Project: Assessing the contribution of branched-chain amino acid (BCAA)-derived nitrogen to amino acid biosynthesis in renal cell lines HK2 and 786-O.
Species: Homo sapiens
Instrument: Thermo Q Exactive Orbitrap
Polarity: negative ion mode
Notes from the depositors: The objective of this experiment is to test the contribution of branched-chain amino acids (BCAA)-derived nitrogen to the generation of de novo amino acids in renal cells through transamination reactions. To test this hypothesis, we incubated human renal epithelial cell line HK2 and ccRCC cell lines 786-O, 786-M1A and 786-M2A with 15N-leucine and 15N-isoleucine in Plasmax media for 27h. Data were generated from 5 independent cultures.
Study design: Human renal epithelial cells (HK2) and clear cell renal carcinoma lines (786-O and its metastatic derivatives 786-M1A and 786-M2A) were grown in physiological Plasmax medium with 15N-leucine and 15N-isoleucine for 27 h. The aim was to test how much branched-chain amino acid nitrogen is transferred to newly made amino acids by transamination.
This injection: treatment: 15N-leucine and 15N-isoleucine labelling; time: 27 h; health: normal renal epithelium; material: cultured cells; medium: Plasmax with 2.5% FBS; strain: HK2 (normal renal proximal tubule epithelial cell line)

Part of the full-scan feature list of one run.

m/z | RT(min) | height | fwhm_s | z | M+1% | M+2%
180.812 | 11.41 | 5.6e4 | 10 | - | - | -
103.999 | 11.43 | 6.1e5 | 15 | - | - | -
132.923 | 11.43 | 7.8e4 | 24 | - | - | -
334.895 | 11.43 | 6.2e4 | 18 | - | - | -
294.903 | 11.43 | 5.9e4 | 18 | - | - | -
161.045 | 11.45 | 9.5e5 | 5 | - | - | -
228.931 | 11.45 | 1.7e5 | 29 | - | - | -
222.914 | 11.45 | 1.1e5 | 24 | - | - | -
280.103 | 11.45 | 9.8e4 | 15 | - | - | -
145.007 | 11.45 | 9.7e4 | 6 | - | - | -
259.022 | 11.47 | 1.6e5 | 16 | - | - | -
135.029 | 11.47 | 1.1e5 | 16 | - | - | -
166.996 | 11.47 | 1.0e5 | 9 | - | - | -
227.936 | 11.47 | 9.0e4 | 11 | - | - | -
166.022 | 11.47 | 7.5e4 | 55 | - | - | -
277.144 | 11.47 | 5.8e4 | 29 | - | - | -
187.061 | 11.47 | 5.8e4 | 34 | - | - | -
134.047 | 11.49 | 7.0e5 | 10 | 1 | 6 | -
284.098 | 11.49 | 2.4e5 | 11 | - | - | -
349.161 | 11.49 | 1.7e5 | 10 | - | - | -
87.008 | 11.49 | 1.6e5 | 38 | - | - | -
263.038 | 11.49 | 1.3e5 | 10 | - | - | -
113.024 | 11.49 | 1.2e5 | 16 | - | - | -
93.019 | 11.49 | 1.1e5 | 28 | - | - | -
188.939 | 11.49 | 1.0e5 | 29 | - | - | -
145.020 | 11.49 | 1.0e5 | 13 | - | - | -
159.066 | 11.49 | 9.7e4 | 42 | - | - | -
238.108 | 11.49 | 6.7e4 | 35 | - | - | -
262.907 | 11.49 | 6.5e4 | 20 | - | - | -
487.099 | 11.51 | 7.2e5 | 10 | 1 | 16 | -
105.936 | 11.51 | 6.0e5 | 13 | - | - | -
99.009 | 11.51 | 3.2e5 | 15 | - | - | -
201.037 | 11.51 | 2.7e5 | 10 | - | - | -
239.022 | 11.51 | 2.0e5 | 10 | - | - | -
225.061 | 11.51 | 1.7e5 | 9 | - | - | -
240.143 | 11.51 | 1.3e5 | 37 | - | - | -
141.019 | 11.51 | 1.3e5 | 9 | - | - | -
163.061 | 11.51 | 9.2e4 | 76 | - | - | -
156.066 | 11.51 | 9.0e4 | 32 | - | - | -
159.029 | 11.51 | 8.2e4 | 11 | - | - | -
120.045 | 11.51 | 7.4e4 | 50 | - | - | -
298.114 | 11.51 | 7.3e4 | 11 | - | - | -
473.238 | 11.51 | 6.5e4 | 7 | - | - | -
245.027 | 11.51 | 5.6e4 | 11 | - | - | -
215.032 | 11.53 | 8.2e5 | 9 | 1 | 8 | 37
258.981 | 11.53 | 5.0e5 | 15 | - | - | -
278.981 | 11.53 | 3.0e5 | 14 | - | - | -
221.012 | 11.53 | 2.8e5 | 10 | - | - | -
125.024 | 11.53 | 2.2e5 | 10 | - | - | -
239.077 | 11.53 | 1.4e5 | 10 | - | - | -
428.025 | 11.53 | 1.1e5 | 13 | - | - | -
162.048 | 11.53 | 1.1e5 | 7 | - | - | -
241.030 | 11.53 | 1.0e5 | 9 | - | - | -
100.040 | 11.53 | 8.2e4 | 37 | - | - | -
316.999 | 11.53 | 7.9e4 | 7 | - | - | -
219.048 | 11.53 | 7.2e4 | 9 | - | - | -
257.033 | 11.53 | 6.8e4 | 7 | - | - | -
190.972 | 11.53 | 6.7e4 | 6 | - | - | -
173.045 | 11.53 | 6.5e4 | 24 | - | - | -
144.996 | 11.53 | 5.7e4 | 11 | - | - | -
260.979 | 11.56 | 5.0e5 | 13 | - | - | -
417.187 | 11.56 | 3.7e5 | 10 | - | - | -
367.104 | 11.56 | 2.0e5 | 11 | - | - | -
188.092 | 11.56 | 1.6e5 | 45 | - | - | -
396.114 | 11.56 | 9.8e4 | 19 | - | - | -
143.034 | 11.56 | 6.9e4 | 37 | - | - | -
126.905 | 11.56 | 6.4e4 | 57 | - | - | -
102.056 | 11.58 | 5.4e5 | 43 | - | - | -
235.013 | 11.58 | 1.1e5 | 11 | - | - | -
282.033 | 11.58 | 8.7e4 | 10 | - | - | -
210.931 | 11.58 | 7.4e4 | 7 | - | - | -
429.057 | 11.60 | 3.8e5 | 10 | - | - | -
203.067 | 11.60 | 3.1e5 | 11 | - | - | -
283.029 | 11.60 | 3.1e5 | 12 | - | - | -
239.016 | 11.60 | 2.8e5 | 18 | - | - | -
412.073 | 11.60 | 1.3e5 | 11 | - | - | -
346.055 | 11.60 | 1.3e5 | 20 | - | - | -
189.076 | 11.60 | 1.1e5 | 29 | - | - | -
171.041 | 11.60 | 8.6e4 | 13 | - | - | -
344.975 | 11.60 | 7.7e4 | 14 | - | - | -
456.037 | 11.60 | 6.8e4 | 8 | - | - | -
274.104 | 11.60 | 6.6e4 | 9 | - | - | -
121.029 | 11.62 | 8.8e5 | 30 | - | - | -
165.019 | 11.62 | 8.6e5 | 80 | - | - | -
88.040 | 11.62 | 7.0e5 | 48 | - | - | -
628.055 | 11.62 | 6.3e5 | 13 | 1 | 28 | 10
258.038 | 11.62 | 5.6e5 | 16 | 1 | 7 | -
361.006 | 11.62 | 5.1e5 | 11 | 1 | 13 | -
125.900 | 11.62 | 3.3e5 | 18 | - | - | -
253.049 | 11.62 | 1.5e5 | 10 | - | - | -
313.044 | 11.62 | 1.4e5 | 10 | - | - | -
360.010 | 11.62 | 1.3e5 | 10 | - | - | -
140.071 | 11.62 | 1.2e5 | 14 | - | - | -
438.983 | 11.62 | 1.2e5 | 10 | - | - | -
199.969 | 11.62 | 1.0e5 | 9 | - | - | -
650.037 | 11.62 | 9.7e4 | 14 | - | - | -
177.040 | 11.62 | 8.8e4 | 25 | - | - | -
434.055 | 11.62 | 7.7e4 | 9 | - | - | -
396.956 | 11.62 | 7.1e4 | 15 | - | - | -
242.103 | 11.62 | 6.6e4 | 31 | - | - | -
318.979 | 11.62 | 6.5e4 | 6 | - | - | -
136.991 | 11.62 | 6.5e4 | 9 | - | - | -
644.021 | 11.62 | 6.3e4 | 13 | - | - | -
304.060 | 11.62 | 6.2e4 | 9 | - | - | -
190.035 | 11.62 | 6.1e4 | 6 | - | - | -
123.902 | 11.64 | 9.9e5 | 31 | - | - | -
103.999 | 11.64 | 7.4e5 | 10 | - | - | -
402.922 | 11.64 | 2.9e5 | 9 | - | - | -
228.957 | 11.64 | 2.7e5 | 8 | - | - | -
342.955 | 11.64 | 2.7e5 | 9 | - | - | -
174.946 | 11.64 | 2.6e5 | 10 | - | - | -
268.915 | 11.64 | 1.8e5 | 7 | - | - | -
338.988 | 11.64 | 1.5e5 | 6 | - | - | -
380.026 | 11.64 | 1.3e5 | 8 | - | - | -
325.944 | 11.64 | 1.3e5 | 6 | - | - | -
315.012 | 11.64 | 9.8e4 | 5 | - | - | -
185.081 | 11.64 | 9.6e4 | 60 | - | - | -
349.053 | 11.64 | 9.0e4 | 9 | - | - | -
384.911 | 11.64 | 8.9e4 | 7 | - | - | -
201.016 | 11.64 | 7.7e4 | 9 | - | - | -
476.073 | 11.64 | 6.2e4 | 5 | - | - | -
323.028 | 11.64 | 5.8e4 | 24 | - | - | -
288.005 | 11.66 | 6.1e5 | 9 | - | - | -
120.981 | 11.66 | 5.4e5 | 10 | - | - | -
443.045 | 11.66 | 3.2e5 | 10 | - | - | -
211.025 | 11.66 | 2.3e5 | 10 | - | - | -
654.081 | 11.66 | 1.6e5 | 10 | - | - | -
163.024 | 11.66 | 9.4e4 | 7 | - | - | -
111.008 | 11.66 | 9.1e4 | 10 | - | - | -
102.970 | 11.66 | 8.1e4 | 11 | - | - | -
152.986 | 11.66 | 7.9e4 | 9 | - | - | -
160.025 | 11.66 | 7.7e4 | 9 | - | - | -
309.953 | 11.66 | 7.4e4 | 6 | - | - | -
250.020 | 11.66 | 6.5e4 | 11 | - | - | -
494.046 | 11.66 | 6.1e4 | 9 | - | - | -
110.975 | 11.66 | 6.0e4 | 18 | - | - | -
247.967 | 11.66 | 5.7e4 | 6 | - | - | -
182.996 | 11.68 | 2.1e5 | 7 | - | - | -
172.025 | 11.68 | 1.8e5 | 33 | - | - | -
632.099 | 11.68 | 1.5e5 | 6 | - | - | -
365.982 | 11.68 | 1.5e5 | 7 | - | - | -
273.037 | 11.68 | 1.4e5 | 9 | - | - | -
676.063 | 11.68 | 1.3e5 | 7 | - | - | -
130.062 | 11.68 | 1.3e5 | 11 | - | - | -
393.094 | 11.68 | 1.3e5 | 13 | - | - | -
326.941 | 11.68 | 9.0e4 | 7 | - | - | -
383.993 | 11.68 | 8.4e4 | 6 | - | - | -
122.033 | 11.68 | 8.1e4 | 49 | - | - | -
194.996 | 11.68 | 6.8e4 | 9 | - | - | -
289.994 | 11.68 | 6.6e4 | 9 | - | - | -
415.076 | 11.68 | 6.5e4 | 13 | - | - | -
198.958 | 11.68 | 6.5e4 | 6 | - | - | -
613.139 | 11.70 | 7.5e5 | 13 | 1 | 28 | 7
114.056 | 11.70 | 3.5e5 | 118 | - | - | -
125.900 | 11.70 | 3.3e5 | 8 | - | - | -
272.002 | 11.70 | 2.8e5 | 18 | - | - | -
265.985 | 11.70 | 2.6e5 | 13 | - | - | -
76.970 | 11.70 | 2.6e5 | 6 | - | - | -
465.027 | 11.70 | 1.3e5 | 11 | - | - | -
351.969 | 11.70 | 9.9e4 | 11 | - | - | -
219.166 | 11.70 | 9.6e4 | 11 | - | - | -
247.975 | 11.70 | 9.5e4 | 11 | - | - | -
265.147 | 11.70 | 8.4e4 | 15 | - | - | -
234.061 | 11.70 | 7.6e4 | 7 | - | - | -
698.044 | 11.70 | 7.1e4 | 9 | - | - | -
191.056 | 11.70 | 7.0e4 | 18 | - | - | -
154.965 | 11.70 | 6.7e4 | 10 | - | - | -
253.992 | 11.70 | 6.4e4 | 15 | - | - | -
252.924 | 11.70 | 6.2e4 | 6 | - | - | -
130.095 | 11.70 | 5.8e4 | 25 | - | - | -
233.077 | 11.72 | 4.0e5 | 6 | - | - | -
260.088 | 11.72 | 3.0e5 | 6 | - | - | -
487.009 | 11.72 | 1.2e5 | 13 | - | - | -
245.102 | 11.72 | 8.9e4 | 14 | - | - | -
332.859 | 11.72 | 8.3e4 | 20 | - | - | -
330.861 | 11.72 | 8.1e4 | 20 | - | - | -
306.989 | 11.72 | 7.0e4 | 5 | - | - | -
244.118 | 11.72 | 6.4e4 | 15 | - | - | -
320.010 | 11.72 | 6.2e4 | 8 | - | - | -
170.996 | 11.74 | 5.7e5 | 47 | - | - | -
252.883 | 11.74 | 2.8e5 | 15 | - | - | -
112.051 | 11.74 | 2.7e5 | 8 | - | - | -
229.011 | 11.74 | 2.7e5 | 28 | - | - | -
411.089 | 11.74 | 2.2e5 | 8 | - | - | -
171.066 | 11.74 | 1.7e5 | 68 | - | - | -
148.991 | 11.74 | 8.8e4 | 9 | - | - | -
255.880 | 11.74 | 6.3e4 | 9 | - | - | -
235.953 | 11.76 | 6.5e5 | 13 | - | - | -
254.881 | 11.76 | 2.7e5 | 18 | - | - | -
80.917 | 11.76 | 2.2e5 | 38 | - | - | -
293.984 | 11.76 | 1.7e5 | 14 | - | - | -
208.934 | 11.76 | 1.2e5 | 13 | - | - | -
287.968 | 11.76 | 9.5e4 | 14 | - | - | -
359.956 | 11.76 | 8.9e4 | 11 | - | - | -
236.952 | 11.76 | 8.4e4 | 8 | - | - | -
343.063 | 11.76 | 6.4e4 | 5 | - | - | -
210.931 | 11.76 | 5.9e4 | 8 | - | - | -
84.009 | 11.79 | 7.0e5 | 112 | - | - | -
76.970 | 11.79 | 3.6e5 | 19 | - | - | -
78.919 | 11.79 | 1.8e5 | 35 | - | - | -
154.062 | 11.79 | 1.5e5 | 9 | - | - | -
104.035 | 11.79 | 1.4e5 | 10 | - | - | -
118.051 | 11.79 | 1.2e5 | 13 | - | - | -
292.891 | 11.79 | 1.1e5 | 10 | - | - | -
116.959 | 11.79 | 8.8e4 | 67 | - | - | -
219.062 | 11.79 | 8.2e4 | 13 | - | - | -
94.983 | 11.79 | 7.2e4 | 9 | - | - | -
239.022 | 11.79 | 6.0e4 | 8 | - | - | -
173.957 | 11.81 | 9.7e5 | 10 | 1 | 14 | -
272.883 | 11.81 | 9.4e5 | 19 | - | - | -
195.905 | 11.81 | 7.0e5 | 25 | 1 | 9 | 6
174.954 | 11.81 | 6.1e5 | 10 | - | - | -
313.930 | 11.81 | 4.0e5 | 13 | 1 | 17 | 13
192.911 | 11.81 | 2.6e5 | 20 | - | - | -
310.901 | 11.81 | 2.2e5 | 10 | 1 | 19 | -
196.903 | 11.81 | 2.0e5 | 19 | - | - | -
155.946 | 11.81 | 1.9e5 | 9 | - | - | -
234.921 | 11.81 | 1.5e5 | 10 | - | - | -
142.917 | 11.81 | 1.2e5 | 15 | - | - | -
635.121 | 11.81 | 7.1e4 | 9 | - | - | -
262.144 | 11.81 | 6.1e4 | 10 | - | - | -
399.948 | 11.81 | 5.8e4 | 14 | - | - | -
118.927 | 11.81 | 5.7e4 | 10 | - | - | -
233.924 | 11.83 | 2.5e5 | 10 | - | - | -
125.899 | 11.83 | 2.0e5 | 14 | - | - | -
117.928 | 11.83 | 2.0e5 | 15 | - | - | -
273.882 | 11.83 | 1.9e5 | 18 | - | - | -
350.860 | 11.83 | 1.3e5 | 14 | 1 | 38 | -
114.934 | 11.83 | 9.8e4 | 13 | - | - | -
154.036 | 11.83 | 8.5e4 | 13 | - | - | -
132.923 | 11.83 | 7.8e4 | 15 | - | - | -
172.950 | 11.83 | 6.0e4 | 5 | - | - | -
134.017 | 11.85 | 6.1e5 | 4 | - | - | -
95.980 | 11.85 | 5.1e5 | 35 | - | - | -
156.943 | 11.85 | 3.3e5 | 62 | - | - | -
146.965 | 11.85 | 3.2e5 | 10 | - | - | -
78.958 | 11.85 | 2.7e5 | 8 | - | - | -
162.960 | 11.85 | 2.4e5 | 14 | - | - | -
184.967 | 11.85 | 1.6e5 | 21 | - | - | -
140.919 | 11.85 | 1.1e5 | 15 | - | - | -
274.880 | 11.85 | 8.5e4 | 15 | - | - | -
206.949 | 11.85 | 8.1e4 | 9 | - | - | -
400.867 | 11.85 | 5.6e4 | 10 | - | - | -
105.936 | 11.87 | 5.3e5 | 29 | - | - | -
222.914 | 11.87 | 1.6e5 | 13 | - | - | -
188.939 | 11.87 | 1.2e5 | 11 | - | - | -
134.961 | 11.87 | 1.2e5 | 54 | - | - | -
328.878 | 11.87 | 1.1e5 | 11 | - | - | -
294.903 | 11.87 | 1.1e5 | 10 | - | - | -
219.186 | 11.87 | 9.4e4 | 13 | - | - | -
228.931 | 11.89 | 2.4e5 | 13 | - | - | -
94.993 | 11.89 | 1.6e5 | 6 | - | - | -
262.907 | 11.89 | 1.3e5 | 11 | - | - | -
178.815 | 11.89 | 1.0e5 | 15 | - | - | -
177.091 | 11.89 | 9.3e4 | 19 | - | - | -
89.024 | 11.91 | 6.8e5 | 6 | - | - | -
355.040 | 11.91 | 2.1e5 | 9 | - | - | -
122.967 | 11.91 | 1.6e5 | 24 | - | - | -
334.895 | 11.91 | 1.3e5 | 10 | - | - | -
231.027 | 11.91 | 1.0e5 | 11 | - | - | -
377.022 | 11.91 | 7.9e4 | 5 | - | - | -
121.065 | 11.91 | 6.3e4 | 15 | - | - | -
166.957 | 11.93 | 1.2e5 | 59 | - | - | -
235.991 | 11.93 | 8.6e4 | 5 | - | - | -
268.924 | 11.93 | 6.7e4 | 5 | - | - | -
124.001 | 11.93 | 6.4e4 | 24 | - | - | -
133.029 | 11.95 | 6.6e5 | 7 | - | - | -
112.051 | 11.95 | 4.1e5 | 53 | - | - | -
236.987 | 11.95 | 3.2e5 | 9 | - | - | -
133.000 | 11.95 | 3.2e5 | 9 | - | - | -
217.991 | 11.95 | 3.0e5 | 6 | - | - | -
384.956 | 11.95 | 2.2e5 | 10 | - | - | -
307.950 | 11.95 | 8.5e4 | 4 | - | - | -
214.070 | 11.95 | 6.9e4 | 7 | - | - | -
125.900 | 11.97 | 3.1e5 | 15 | - | - | -
154.996 | 11.97 | 2.3e5 | 10 | - | - | -
221.118 | 11.97 | 2.2e5 | 411 | - | - | -
266.087 | 11.97 | 8.0e4 | 6 | - | - | -
267.957 | 11.97 | 7.6e4 | 6 | - | - | -
289.017 | 11.99 | 9.9e5 | 4 | - | - | -
215.936 | 11.99 | 2.1e5 | 10 | - | - | -
93.019 | 11.99 | 1.4e5 | 29 | - | - | -
125.097 | 11.99 | 1.1e5 | 83 | - | - | -
234.157 | 11.99 | 1.1e5 | 65 | - | - | -
224.915 | 11.99 | 9.0e4 | 5 | - | - | -
121.029 | 12.01 | 7.8e5 | 44 | - | - | -
331.947 | 12.01 | 7.7e5 | 6 | - | - | -
308.991 | 12.01 | 7.2e5 | 4 | - | - | -
232.939 | 12.01 | 2.2e5 | 6 | - | - | -
102.064 | 12.01 | 1.9e5 | 398 | - | - | -
261.108 | 12.01 | 1.7e5 | 11 | - | - | -
267.035 | 12.01 | 1.7e5 | 4 | - | - | -
115.920 | 12.01 | 1.1e5 | 6 | - | - | -
221.946 | 12.01 | 1.0e5 | 10 | - | - | -
274.025 | 12.04 | 5.1e5 | 7 | - | - | -
115.040 | 12.04 | 3.0e5 | 336 | - | - | -
87.008 | 12.04 | 1.9e5 | 36 | - | - | -
252.972 | 12.04 | 7.4e4 | 6 | - | - | -
180.004 | 12.04 | 6.1e4 | 10 | - | - | -
172.025 | 12.06 | 1.8e5 | 15 | - | - | -
272.947 | 12.06 | 1.7e5 | 6 | - | - | -
259.970 | 12.06 | 1.4e5 | 12 | - | - | -
254.936 | 12.06 | 1.2e5 | 5 | - | - | -
326.988 | 12.06 | 1.0e5 | 10 | - | - | -
456.845 | 12.06 | 8.2e4 | 5 | - | - | -
172.142 | 12.06 | 7.5e4 | 12 | - | - | -
238.976 | 12.08 | 3.4e5 | 7 | - | - | -
357.947 | 12.08 | 9.4e4 | 6 | - | - | -
149.060 | 12.08 | 8.9e4 | 16 | - | - | -
133.087 | 12.08 | 8.7e4 | 10 | - | - | -
237.980 | 12.08 | 7.2e4 | 6 | - | - | -
152.986 | 12.10 | 3.7e5 | 10 | - | - | -
80.965 | 12.10 | 2.1e5 | 14 | - | - | -
203.067 | 12.10 | 1.0e5 | 10 | - | - | -
328.967 | 12.10 | 9.0e4 | 5 | - | - | -
216.981 | 12.10 | 8.1e4 | 6 | - | - | -
180.066 | 12.10 | 7.4e4 | 15 | - | - | -
523.997 | 12.12 | 1.4e5 | 21 | - | - | -
95.976 | 12.12 | 7.0e4 | 5 | - | - | -
335.965 | 12.12 | 6.1e4 | 14 | - | - | -
237.988 | 12.14 | 8.4e5 | 15 | - | - | -
176.927 | 12.14 | 2.5e5 | 5 | - | - | -
200.942 | 12.14 | 1.0e5 | 6 | - | - | -
554.821 | 12.14 | 8.7e4 | 10 | - | - | -
176.931 | 12.16 | 5.6e5 | 6 | - | - | -
319.036 | 12.16 | 3.5e5 | 12 | - | - | -
356.999 | 12.16 | 1.5e5 | 9 | - | - | -
280.035 | 12.16 | 1.1e5 | 7 | - | - | -
220.899 | 12.16 | 1.1e5 | 14 | - | - | -
308.005 | 12.16 | 9.3e4 | 10 | - | - | -
296.894 | 12.16 | 9.0e4 | 19 | - | - | -
227.201 | 12.16 | 8.6e4 | 15 | - | - | -
127.040 | 12.16 | 7.4e4 | 66 | - | - | -
259.022 | 12.18 | 4.4e5 | 16 | - | - | -
175.946 | 12.18 | 3.9e5 | 31 | - | - | -
652.754 | 12.18 | 1.3e5 | 14 | - | - | -
177.940 | 12.18 | 1.2e5 | 6 | - | - | -
572.788 | 12.18 | 1.1e5 | 11 | - | - | -
194.868 | 12.18 | 1.1e5 | 15 | - | - | -
194.969 | 12.18 | 9.3e4 | 9 | - | - | -
178.940 | 12.20 | 5.3e5 | 33 | - | - | -
194.974 | 12.20 | 2.9e5 | 13 | - | - | -
352.889 | 12.20 | 2.3e5 | 20 | - | - | -
256.909 | 12.20 | 2.0e5 | 24 | - | - | -
428.846 | 12.20 | 1.8e5 | 15 | - | - | -
125.900 | 12.20 | 1.6e5 | 7 | - | - | -
296.868 | 12.20 | 1.5e5 | 20 | - | - | -
176.950 | 12.20 | 1.2e5 | 14 | - | - | -
212.889 | 12.20 | 1.1e5 | 9 | - | - | -
93.019 | 12.20 | 1.0e5 | 10 | - | - | -
195.020 | 12.20 | 8.0e4 | 11 | - | - | -
136.962 | 12.22 | 8.8e5 | 53 | - | - | -
134.061 | 12.22 | 2.5e5 | 611 | - | - | -
454.837 | 12.22 | 1.6e5 | 27 | - | - | -
129.092 | 12.24 | 7.2e5 | 64 | 1 | 12 | -
610.799 | 12.24 | 6.3e5 | 26 | - | - | -
510.858 | 12.24 | 5.7e5 | 36 | - | - | -
255.912 | 12.24 | 2.8e5 | 24 | - | - | -
474.811 | 12.24 | 2.4e5 | 17 | - | - | -
97.973 | 12.24 | 2.3e5 | 30 | - | - | -
586.853 | 12.24 | 2.2e5 | 22 | - | - | -
96.956 | 12.24 | 2.0e5 | 6 | - | - | -
632.780 | 12.24 | 1.6e5 | 19 | - | - | -
272.923 | 12.24 | 1.3e5 | 20 | - | - | -
96.995 | 12.24 | 1.3e5 | 9 | - | - | -
446.050 | 12.24 | 1.3e5 | 11 | - | - | -
444.828 | 12.24 | 1.2e5 | 12 | - | - | -
554.778 | 12.24 | 1.1e5 | 12 | - | - | -
332.890 | 12.24 | 1.1e5 | 16 | - | - | -
398.885 | 12.24 | 1.0e5 | 7 | - | - | -
97.047 | 12.24 | 8.6e4 | 23 | - | - | -
180.951 | 12.26 | 5.5e5 | 50 | - | - | -
488.876 | 12.26 | 5.0e5 | 29 | - | - | -
630.817 | 12.26 | 2.6e5 | 53 | - | - | -
189.051 | 12.26 | 2.2e5 | 12 | - | - | -
356.861 | 12.26 | 2.1e5 | 22 | - | - | -
238.910 | 12.26 | 1.7e5 | 136 | - | - | -
185.154 | 12.26 | 1.3e5 | 6 | - | - | -
141.092 | 12.26 | 1.3e5 | 15 | - | - | -
126.031 | 12.26 | 9.9e4 | 14 | - | - | -
223.028 | 12.26 | 9.6e4 | 8 | - | - | -
84.009 | 12.29 | 7.4e5 | 49 | - | - | -
194.956 | 12.29 | 4.8e5 | 15 | - | - | -
232.893 | 12.29 | 4.3e5 | 27 | - | - | -
252.924 | 12.29 | 3.8e5 | 39 | - | - | -
534.803 | 12.29 | 2.8e5 | 28 | - | - | -
308.057 | 12.29 | 2.6e5 | 24 | - | - | -
432.855 | 12.29 | 2.0e5 | 34 | - | - | -
706.811 | 12.29 | 1.4e5 | 13 | - | - | -
514.823 | 12.29 | 1.3e5 | 16 | - | - | -
436.827 | 12.29 | 1.2e5 | 16 | - | - | -
395.844 | 12.29 | 1.1e5 | 5 | - | - | -
392.904 | 12.29 | 1.1e5 | 8 | - | - | -
454.812 | 12.29 | 9.6e4 | 15 | - | - | -
187.900 | 12.29 | 8.7e4 | 20 | - | - | -
152.927 | 12.31 | 1.0e6 | 67 | - | - | -
198.917 | 12.31 | 7.8e5 | 34 | - | - | -
176.927 | 12.31 | 5.6e5 | 16 | - | - | -
316.868 | 12.31 | 2.3e5 | 5 | - | - | -
136.949 | 12.31 | 1.7e5 | 59 | - | - | -
